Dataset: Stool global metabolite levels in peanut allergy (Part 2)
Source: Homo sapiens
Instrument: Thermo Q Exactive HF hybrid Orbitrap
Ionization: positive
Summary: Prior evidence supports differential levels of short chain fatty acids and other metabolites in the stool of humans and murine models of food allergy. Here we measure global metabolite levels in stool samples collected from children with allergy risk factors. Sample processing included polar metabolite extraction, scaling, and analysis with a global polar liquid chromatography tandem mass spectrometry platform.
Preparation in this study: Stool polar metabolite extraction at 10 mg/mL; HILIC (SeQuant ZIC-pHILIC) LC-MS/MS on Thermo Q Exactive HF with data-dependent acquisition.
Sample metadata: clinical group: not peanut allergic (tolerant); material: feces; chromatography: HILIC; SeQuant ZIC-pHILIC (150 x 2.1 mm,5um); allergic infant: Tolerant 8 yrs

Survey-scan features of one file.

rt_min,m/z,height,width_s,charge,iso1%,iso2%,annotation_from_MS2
0.15,83.0611,1.9e6,10,1,2,-,
0.33,114.0918,1.9e6,154,1,2,-,
2.43,128.9538,2.3e6,150,-,-,-,
2.43,144.9823,1.5e6,154,-,-,-,
2.47,80.0502,2.9e6,177,-,-,-,
2.63,212.0952,5.0e6,134,1,5,3,
2.78,371.3158,1.9e6,9,1,9,-,
2.78,388.3425,1.3e6,11,1,9,-,
2.88,141.0549,9.9e5,27,-,-,-,
2.90,155.0705,5.1e6,29,1,5,-,
2.90,295.2272,1.6e6,15,1,9,-,
2.90,279.2322,1.2e6,14,1,9,-,C18H31O2+
2.96,297.2429,2.5e6,12,1,8,-,C18H33O3+
2.96,330.2642,1.5e6,12,1,10,-,C18H36NO4+
2.98,404.2072,1.1e7,15,1,11,1,C22H30NO6+
2.98,223.0968,3.8e6,11,1,5,-,
2.98,387.1806,1.8e6,15,1,13,-,
2.98,177.0550,1.4e6,11,1,7,-,
2.98,243.1831,1.1e6,16,-,-,-,
3.01,332.2799,1.4e6,14,1,10,-,C18H38NO4+
3.05,313.2377,1.6e6,12,1,11,-,C18H33O4+
3.08,300.1598,3.2e6,11,1,10,-,C18H22NO3+
3.13,250.1439,2.3e6,10,1,8,-,2-pentanamido-3-phenylpropanoic acid; C14H19NO3 [M+H]+
3.16,628.3830,1.5e6,20,2,58,-,
3.19,216.1597,5.1e6,11,1,6,-,C11H22NO3+
3.19,408.3110,4.7e6,13,1,16,-,
3.19,379.2489,3.8e6,17,2,25,-,
3.19,357.2358,3.3e6,15,2,27,-,
3.19,401.2620,2.3e6,16,1,7,-,
3.19,672.4094,2.0e6,20,2,45,-,
3.19,650.3957,1.8e6,26,2,44,-,
3.19,319.1654,1.4e6,14,1,13,-,
3.19,225.1963,1.3e6,14,1,10,-,
3.19,423.2753,1.3e6,19,2,32,-,
3.19,694.4220,1.3e6,25,2,78,-,
3.19,716.4343,1.2e6,24,2,65,-,
3.19,399.2466,9.3e5,12,2,34,-,
3.22,696.4380,3.0e6,17,1,30,8,
3.22,391.2847,2.5e6,15,1,21,-,C24H39O4+
3.22,348.2744,1.9e6,15,1,20,-,
3.22,740.4642,1.6e6,18,1,34,10,
3.25,608.3859,1.1e7,13,1,20,3,C26H58NO14+
3.25,652.4120,7.0e6,15,1,19,5,C28H62NO15+
3.25,212.1283,2.4e6,11,1,8,-,
3.25,628.3848,1.7e6,16,2,52,-,
3.25,606.3696,1.6e6,24,1,19,-,
3.25,584.3592,1.4e6,24,2,64,-,
3.25,562.3457,1.3e6,19,2,54,-,
3.25,604.3563,1.2e6,19,1,25,-,
3.25,648.3828,1.0e6,11,1,32,-,
3.25,650.8952,9.9e5,24,2,41,-,
3.25,540.3327,9.7e5,19,1,29,-,
3.25,628.8828,9.2e5,16,2,39,-,
3.28,564.3594,1.3e7,13,1,14,2,dodecaethylene glycol; C24H50O13 [M+NH4]+
3.28,213.1598,1.2e7,11,1,6,-,C11H21N2O2+
3.28,236.1282,2.2e6,12,1,11,-,Phe-C4:0; C13H17NO3 [M+H]+
3.28,562.3420,1.2e6,19,2,60,-,
3.31,520.3331,1.3e7,12,1,13,3,undecaethylene glycol; C22H46O12 [M+NH4]+
3.31,171.1493,1.1e7,12,1,4,-,
3.35,476.3065,1.0e7,12,1,9,2,
3.35,584.3552,1.5e6,23,1,18,-,
3.35,560.3284,1.3e6,14,1,24,-,
3.35,516.3029,1.2e6,16,1,25,-,
3.35,540.3284,1.1e6,19,2,49,-,
3.35,604.3532,1.1e6,17,1,29,-,
3.35,279.1704,1.0e6,12,1,14,-,
3.35,648.3788,9.1e5,19,1,36,-,
3.38,595.3493,9.1e7,12,1,34,-,
3.38,597.3641,4.4e7,14,1,22,3,
3.38,202.1438,1.6e7,10,1,6,-,C10H20NO3+
3.38,432.2802,5.6e6,12,1,15,-,
3.38,410.3264,2.9e6,14,1,20,-,C24H44NO4+
3.38,606.8697,9.2e5,24,1,23,-,
3.41,307.2015,1.0e8,12,1,17,1,C17H27N2O3+
3.41,388.2543,4.1e6,12,1,12,-,C16H34O9 [M+NH4]+
3.41,593.3351,3.6e6,12,1,32,-,
3.41,221.0743,2.0e6,12,1,10,-,
3.45,234.1336,3.8e6,8,1,8,-,
3.45,234.0762,1.5e6,10,-,-,-,
3.48,305.1861,1.9e7,10,1,9,-,
3.48,245.1860,8.0e6,10,1,5,-,
3.48,180.1020,4.9e6,10,1,7,-,C10H14NO2+
3.48,344.2280,3.4e6,10,1,8,6,C14H30O8 [M+NH4]+
3.48,220.1005,2.6e6,10,1,7,-,Met-C4:0; C9H17NO3S [M+H]+
3.51,184.0607,1.1e7,18,1,5,-,
3.51,300.2019,5.3e6,8,1,6,14,C12H26O7 [M+NH4]+
3.51,339.1925,1.1e6,14,1,12,-,
3.51,265.1553,9.8e5,14,-,-,-,C14H21N2O3+
3.54,188.1283,6.6e6,29,1,4,-,C9H18NO3+
3.54,321.1812,2.4e6,8,-,-,-,C17H25N2O4+
3.54,256.1757,2.0e6,10,-,-,-,C10H22O6 [M+NH4]+
3.58,231.1706,1.1e7,16,1,5,-,
3.58,323.1968,1.7e6,10,-,-,-,
3.61,325.1761,4.4e6,12,1,6,-,C16H25N2O5+
3.61,187.1444,2.4e6,17,1,6,-,
3.61,182.0815,1.5e6,23,-,-,-,
3.64,158.1179,2.0e6,13,1,6,-,C8H16NO2+
3.70,208.0972,1.1e6,27,-,-,-,
3.72,146.0603,1.1e6,11,-,-,-,
3.72,185.1288,1.1e6,20,1,6,-,
3.77,134.0603,2.2e6,11,1,4,-,
3.77,206.0849,1.9e6,27,1,6,-,C8H15NO3S [M+H]+
3.79,144.0479,1.2e7,16,1,3,2,
3.81,114.0917,5.1e6,18,1,2,-,
3.85,186.1128,9.3e5,32,1,7,-,
3.87,170.0748,1.4e7,17,1,4,2,
3.87,235.1080,4.3e6,16,1,5,-,
3.87,144.1023,9.6e5,17,-,-,-,
3.92,238.0713,2.9e6,45,1,6,-,
3.94,174.1126,1.6e7,87,1,6,-,
3.94,212.0953,2.5e6,28,-,-,-,
3.94,239.1392,1.5e6,44,-,-,-,
4.05,156.1023,1.2e6,33,-,-,-,
4.11,132.1023,1.1e6,41,-,-,-,
4.13,100.0762,5.6e7,18,1,5,-,
4.23,168.1134,2.6e6,21,-,-,-,
4.23,212.0953,1.9e6,9,-,-,-,
4.27,181.0723,3.1e6,19,1,4,-,
4.31,287.1140,4.3e6,25,1,8,-,
4.31,325.1757,9.4e5,38,-,-,-,
4.33,217.1549,3.5e6,51,-,-,-,
4.37,96.0450,1.5e6,12,-,-,-,
4.41,118.0867,9.6e5,20,-,-,-,
4.48,144.0659,1.3e6,44,-,-,-,
4.48,181.0974,1.2e6,48,-,-,-,
4.52,131.0817,5.5e6,17,1,2,-,
4.54,89.0716,3.3e6,17,-,-,-,
4.56,248.1144,9.4e5,26,-,-,-,
4.60,192.0690,1.9e7,48,-,-,-,
4.60,190.0502,3.3e6,36,-,-,-,
4.66,144.9824,2.4e6,13,-,-,-,
4.75,176.0921,9.6e5,21,-,-,-,
4.85,160.0969,1.4e7,25,1,4,-,
4.88,154.0976,2.3e7,24,1,5,-,
4.88,212.0953,2.1e6,52,-,-,-,
4.88,269.1138,9.8e5,16,1,15,-,
4.90,200.0920,3.1e6,47,1,5,-,
4.90,269.1133,9.8e5,59,1,15,-,
4.95,127.0505,4.4e6,17,1,3,-,
4.99,69.0455,2.3e6,15,-,-,-,
5.01,203.1392,9.8e6,44,1,5,1,
5.01,172.0970,3.6e6,26,-,-,-,
5.01,153.0661,2.1e6,20,1,6,-,
5.03,225.1235,3.3e6,46,-,-,-,
5.03,211.1080,2.9e6,56,1,7,-,C10H15N2O3+
5.14,142.0976,8.6e6,21,1,3,1,
5.14,199.1079,5.8e6,30,1,6,-,
5.14,146.0813,5.5e6,35,1,3,-,
5.16,102.0919,2.6e6,27,-,-,-,
5.19,222.0764,2.0e6,41,1,8,-,
5.19,125.0713,1.1e6,16,-,-,-,
5.21,227.1504,4.3e6,23,1,5,-,
5.25,116.0710,7.6e6,17,-,-,-,
5.27,202.1803,1.3e7,34,-,-,-,
5.27,229.1549,3.3e6,59,-,-,-,
5.29,224.1032,1.0e6,22,-,-,-,
5.37,186.0762,1.4e7,32,-,-,-,
5.37,230.1025,9.8e6,25,1,3,-,
5.37,233.1498,5.3e6,34,1,5,-,
5.37,167.0818,3.1e6,34,-,-,-,C8H11N2O2+
5.44,142.0866,2.3e6,35,-,-,-,
5.49,196.0972,1.4e6,36,-,-,-,C10H14NO3+
5.49,158.0274,1.0e6,22,-,-,-,
5.53,124.0396,1.2e8,25,1,6,-,
5.56,192.0658,5.0e6,22,1,7,-,C10H10NO3+
5.56,148.0970,3.1e6,21,1,4,12,
5.56,226.1188,2.7e6,33,1,6,-,
5.58,158.0814,8.8e6,30,1,3,-,
5.58,168.0658,4.9e6,16,1,5,-,
5.58,240.0868,4.3e6,18,1,6,-,C11H14NO5+
5.58,237.0873,3.2e6,21,1,6,-,C11H13N2O4+
5.58,197.0924,3.1e6,32,-,-,-,
5.58,192.0688,1.4e6,28,-,-,-,
5.67,186.1240,4.8e6,21,1,6,-,
5.67,190.1440,1.9e6,25,-,-,-,
5.67,238.1077,1.0e6,18,-,-,-,
5.69,133.0973,1.6e7,18,1,2,-,
5.69,276.1079,4.6e6,21,1,5,-,
5.69,206.0815,1.8e6,18,-,-,-,C11H12NO3+
5.69,113.0714,1.2e6,17,-,-,-,
5.69,128.0823,9.7e5,19,-,-,-,
5.71,224.0920,1.1e6,27,-,-,-,
5.74,213.0984,7.7e6,24,1,4,-,
5.74,169.0611,2.7e6,19,-,-,-,C7H9N2O3+
5.74,217.1186,1.8e6,26,1,7,-,
5.74,244.1180,1.0e6,20,1,12,-,C11H18NO5+
5.76,184.1083,7.4e6,20,1,3,-,
5.76,156.0771,2.9e6,24,-,-,-,C6H10N3O2+
5.76,176.0921,1.8e6,24,-,-,-,C7H14NO4+
5.79,215.1393,2.2e6,58,1,7,-,
5.83,88.0763,6.9e6,34,1,2,-,
5.83,113.0350,3.4e6,14,-,-,-,
5.86,155.0816,1.5e7,32,1,4,1,
5.86,190.1076,6.5e6,45,-,-,-,C8H16NO4+
5.86,216.0870,1.9e6,23,1,6,6,
5.86,239.1142,1.2e6,12,1,7,-,
5.88,128.0710,1.1e6,42,-,-,-,
5.94,160.0970,1.7e7,33,-,-,-,
5.94,170.0814,4.0e6,30,-,-,-,
5.94,178.1077,3.8e6,20,1,3,-,C7H16NO4+
5.94,116.0710,2.0e6,16,-,-,-,
5.94,236.1131,1.9e6,17,1,7,-,
5.94,228.0870,1.0e6,20,-,-,-,
5.96,178.0535,3.1e6,22,1,4,-,
6.00,295.1652,1.2e6,36,1,14,-,C15H23N2O4+
6.03,134.0814,4.1e6,16,1,2,-,
6.03,295.1660,1.2e6,25,1,13,-,C15H23N2O4+
6.05,188.0919,1.3e7,35,1,4,-,
6.05,189.1235,9.8e6,39,1,4,-,
6.05,264.1443,8.5e6,32,1,4,-,C11H22NO6+
6.05,100.0762,7.8e6,26,1,2,-,
6.05,154.0501,6.4e6,20,1,4,-,
6.05,209.1287,2.8e6,23,1,6,-,C11H17N2O2+
6.07,200.0920,4.1e6,32,-,-,-,
6.07,268.1041,1.2e6,14,-,-,-,
6.07,213.0874,1.2e6,26,1,14,-,
6.10,202.1077,1.1e6,38,1,11,-,C9H16NO4+
6.13,201.1236,9.2e5,30,-,-,-,
6.15,172.0970,5.6e6,32,1,4,-,
6.15,134.0273,2.9e6,15,-,-,-,
6.15,256.0817,1.7e6,20,1,10,-,C11H14NO6+
6.17,144.0771,1.4e6,16,-,-,-,
6.17,209.0647,1.1e6,17,-,-,-,
6.19,187.0827,2.3e7,19,1,3,-,
6.19,229.1185,1.1e7,23,-,-,-,
6.22,160.1333,1.1e7,21,-,-,-,
6.26,151.0617,9.1e5,17,-,-,-,
6.29,167.0453,2.8e7,22,1,4,-,
6.29,199.1079,3.0e6,20,1,6,-,
6.29,259.2017,1.1e6,31,1,12,-,
6.32,259.2023,1.3e6,13,1,11,-,
6.34,220.1183,5.8e7,25,1,7,-,
6.34,219.1343,4.5e6,45,-,-,-,
6.34,260.1605,1.6e6,28,1,10,-,C11H22N3O4+
6.36,150.1126,1.7e7,16,1,3,-,
6.36,174.0763,4.2e6,19,1,6,6,
6.36,144.0658,2.7e6,22,-,-,-,
6.36,227.1392,2.2e6,16,1,8,-,
6.36,156.0658,1.4e6,15,-,-,-,
6.36,212.1031,1.3e6,26,-,-,-,
6.38,180.1021,4.4e6,28,-,-,-,
6.38,212.0924,2.1e6,17,-,-,-,
6.38,204.1234,1.9e6,23,1,6,-,
6.42,136.0619,1.8e7,18,1,3,-,
6.45,260.1612,1.1e6,7,1,11,-,
6.49,188.1283,1.7e6,13,1,6,-,
6.49,185.0924,1.1e6,85,-,-,-,
6.51,148.0970,6.2e6,18,1,3,-,
6.51,137.0460,5.8e6,15,1,2,-,
6.54,132.0658,3.5e6,20,-,-,-,
6.54,242.1015,2.6e6,26,1,5,-,
6.54,237.0869,2.3e6,13,1,4,-,
6.56,231.1705,7.8e6,21,1,4,-,
6.56,208.1183,1.6e6,25,-,-,-,C8H18NO5+
6.56,264.0981,1.5e6,17,1,8,-,C12H14N3O4+
6.65,171.0765,1.3e7,20,1,5,-,
6.65,74.0608,8.0e6,11,1,2,-,
6.65,176.1284,5.0e6,25,1,6,-,
6.65,240.0867,3.4e6,11,1,5,-,
6.65,86.0607,2.8e6,19,-,-,-,
6.65,238.1188,1.4e6,19,-,-,-,C11H16N3O3+
6.65,234.1338,1.2e6,24,1,10,-,
6.65,273.1920,9.7e5,23,1,14,-,
6.67,166.0726,3.2e7,19,1,5,-,
6.67,197.0923,8.9e6,20,1,4,-,
6.67,206.1026,5.0e6,23,-,-,-,
6.67,110.0605,4.4e6,16,1,3,-,
6.67,203.1028,1.6e6,25,1,7,-,
6.67,216.1061,1.5e6,24,-,-,-,
6.67,154.0866,1.4e6,20,1,7,-,C8H12NO2+
6.67,271.1287,1.4e6,31,1,7,-,
6.67,209.0924,1.3e6,22,-,-,-,C10H13N2O3+
6.67,182.0815,1.0e6,51,-,-,-,
6.70,187.0540,1.1e6,17,-,-,-,
6.73,180.1232,4.9e6,11,1,3,-,
6.73,171.1130,2.5e6,12,1,4,-,
6.73,213.0872,1.6e6,25,-,-,-,
6.73,218.1025,1.5e6,20,1,7,7,
6.73,194.0849,1.1e6,14,-,-,-,
6.75,215.1028,3.2e7,24,-,-,-,
6.75,273.1929,9.3e5,12,1,15,-,
6.78,146.0813,2.2e7,22,1,5,-,
6.78,100.0763,1.3e6,12,-,-,-,
6.80,143.0816,1.4e7,14,1,4,-,
6.80,273.1444,7.3e6,24,1,7,-,C12H21N2O5+
6.83,146.1176,2.2e7,17,1,4,-,
6.83,208.0640,3.5e6,19,1,5,-,
6.83,176.0920,2.6e6,24,1,8,-,
6.83,257.1486,1.3e6,19,1,14,-,C12H21N2O4+
6.83,271.1296,1.1e6,16,-,-,-,
6.83,236.1129,1.1e6,22,-,-,-,
6.83,285.1434,9.6e5,27,-,-,-,C13H21N2O5+
6.83,168.0149,9.2e5,12,-,-,-,
6.85,244.1300,1.1e6,22,-,-,-,
6.88,162.0763,2.5e6,30,-,-,-,
6.88,98.0970,2.3e6,16,-,-,-,
6.88,269.1486,2.0e6,12,1,17,-,
6.88,269.1502,1.7e6,17,1,20,-,
6.88,244.1286,1.1e6,24,-,-,-,
6.91,144.1019,1.3e8,20,1,6,-,
6.91,103.0546,2.0e6,8,-,-,-,
6.91,166.1238,1.4e6,6,-,-,-,
6.91,141.0953,1.2e6,14,-,-,-,
6.91,143.0703,1.1e6,22,-,-,-,
6.93,217.1184,1.1e7,23,1,4,-,
6.93,99.0446,9.1e5,25,-,-,-,
6.96,141.0355,1.9e6,17,1,5,-,
6.96,203.1028,1.0e6,10,-,-,-,
6.99,141.0659,4.2e8,23,1,6,-,
6.99,166.0474,3.2e6,17,1,13,-,
6.99,142.0632,1.9e6,23,-,-,-,
6.99,137.0459,1.6e6,6,-,-,-,
6.99,149.0600,1.2e6,16,-,-,-,
6.99,134.0815,1.1e6,25,-,-,-,
6.99,107.0496,9.5e5,8,-,-,-,
7.01,174.1126,2.8e6,21,1,12,-,
7.01,115.0870,2.6e6,14,-,-,-,
7.01,144.0811,1.2e6,14,-,-,-,
7.01,131.0492,1.2e6,12,-,-,-,
7.01,187.1079,1.2e6,38,-,-,-,
7.01,331.1638,9.9e5,16,1,33,-,
7.04,166.0863,8.1e8,18,1,11,-,
7.04,120.0810,1.2e8,18,1,5,-,
7.04,103.0547,4.1e6,14,1,3,-,
7.04,141.0963,1.8e6,22,-,-,-,
7.04,207.1129,1.2e6,18,-,-,-,
7.07,166.0488,2.2e6,6,1,18,-,
7.07,141.0365,1.2e6,6,-,-,-,
7.07,118.0656,1.0e6,14,-,-,-,
7.07,339.1535,9.2e5,20,-,-,-,
7.09,176.1136,1.2e7,17,-,-,-,
7.09,302.1258,1.0e6,13,1,24,-,
7.09,117.0549,9.2e5,36,-,-,-,
7.11,164.0742,8.3e6,18,1,5,-,
7.11,166.1245,3.0e6,12,1,10,-,
7.11,302.1234,1.1e6,16,1,24,-,
7.16,245.1863,2.4e6,16,1,10,-,C12H25N2O3+
7.19,137.0269,2.3e6,4,-,-,-,
7.19,237.0876,1.0e6,27,-,-,-,
7.19,223.1446,9.3e5,28,1,17,-,
7.21,137.0459,1.6e7,16,-,-,-,
7.21,250.1286,6.4e6,14,1,6,5,
7.21,158.0927,1.0e6,19,-,-,-,
7.23,174.0762,3.0e7,19,1,4,-,
7.23,200.0921,1.2e6,19,-,-,-,C9H14NO4+
7.28,183.0766,2.4e7,19,1,4,-,
7.30,204.1235,1.2e6,14,-,-,-,
7.30,184.0971,1.1e6,16,-,-,-,
7.30,214.1189,1.0e6,16,-,-,-,
7.30,185.0924,9.5e5,25,-,-,-,
7.32,167.0374,1.1e7,14,1,3,2,
7.32,227.1393,3.3e6,17,1,6,-,C11H19N2O3+
7.35,212.0955,3.9e6,18,1,4,-,
7.35,235.1807,2.3e6,36,-,-,-,C14H23N2O+
7.35,155.0454,1.7e6,13,1,7,-,C6H7N2O3+
7.35,238.1556,1.1e6,20,1,16,-,C12H20N3O2+
7.35,259.1297,1.0e6,23,1,11,-,C11H19N2O5+
7.35,259.1279,9.2e5,18,1,13,-,C11H19N2O5+
7.38,119.0165,4.6e6,14,1,2,-,
7.38,218.1582,2.8e6,17,1,5,-,
7.38,158.0815,2.1e6,26,1,8,-,
7.41,176.0920,7.9e6,17,1,4,-,
7.41,132.1290,1.2e6,8,-,-,-,
7.41,238.1543,1.2e6,15,1,16,-,C12H20N3O2+
7.43,137.0268,5.0e7,20,1,3,2,
7.46,217.1547,4.8e7,19,-,-,-,
7.49,140.0707,8.0e6,19,1,6,-,
7.51,268.1213,7.6e6,13,1,6,3,
7.54,132.1291,4.9e6,6,-,-,-,
7.56,132.0745,5.4e6,9,-,-,-,
7.59,173.1289,2.2e6,19,-,-,-,C8H17N2O2+
7.59,263.1957,1.5e6,14,1,10,-,C12H27N2O4+
7.59,190.1079,1.3e6,15,-,-,-,C8H16NO4+
7.59,212.0960,1.1e6,13,-,-,-,
7.61,206.1028,4.2e6,13,-,-,-,
7.61,87.1004,3.2e6,18,-,-,-,
7.61,133.0994,3.0e6,19,-,-,-,
7.61,188.0921,2.0e6,28,-,-,-,
7.61,263.1977,1.5e6,13,1,10,-,C12H27N2O4+
7.61,200.1033,1.1e6,14,-,-,-,
7.64,132.1021,1.2e9,23,1,8,-,
7.64,186.0875,2.1e7,11,-,-,-,
7.64,139.1192,7.9e6,16,-,-,-,
7.64,168.0658,3.1e6,10,-,-,-,
7.64,198.0876,1.8e6,11,-,-,-,C8H12N3O3+
7.64,275.1978,9.7e5,22,-,-,-,
7.67,215.1029,1.1e7,11,1,6,6,
7.67,132.0746,6.0e6,16,1,8,-,
7.67,294.1184,5.8e6,13,1,14,2,N-Acetylmuramic Acid; C11H19NO8 [M+H]+
7.67,425.2149,1.4e6,13,1,22,-,
7.67,276.1069,1.4e6,13,1,7,-,
7.67,276.1093,1.4e6,13,1,7,-,
7.67,162.1129,1.3e6,16,-,-,-,C7H16NO3+
7.67,275.1954,1.1e6,18,1,11,-,
7.70,425.2117,1.3e6,13,1,24,-,
7.70,131.7424,1.1e6,15,-,-,-,
7.70,132.0471,9.3e5,18,-,-,-,
7.73,160.0970,9.3e6,16,1,6,-,
7.73,132.1291,4.9e6,8,3,19,-,
7.73,132.0740,4.2e6,7,1,11,-,
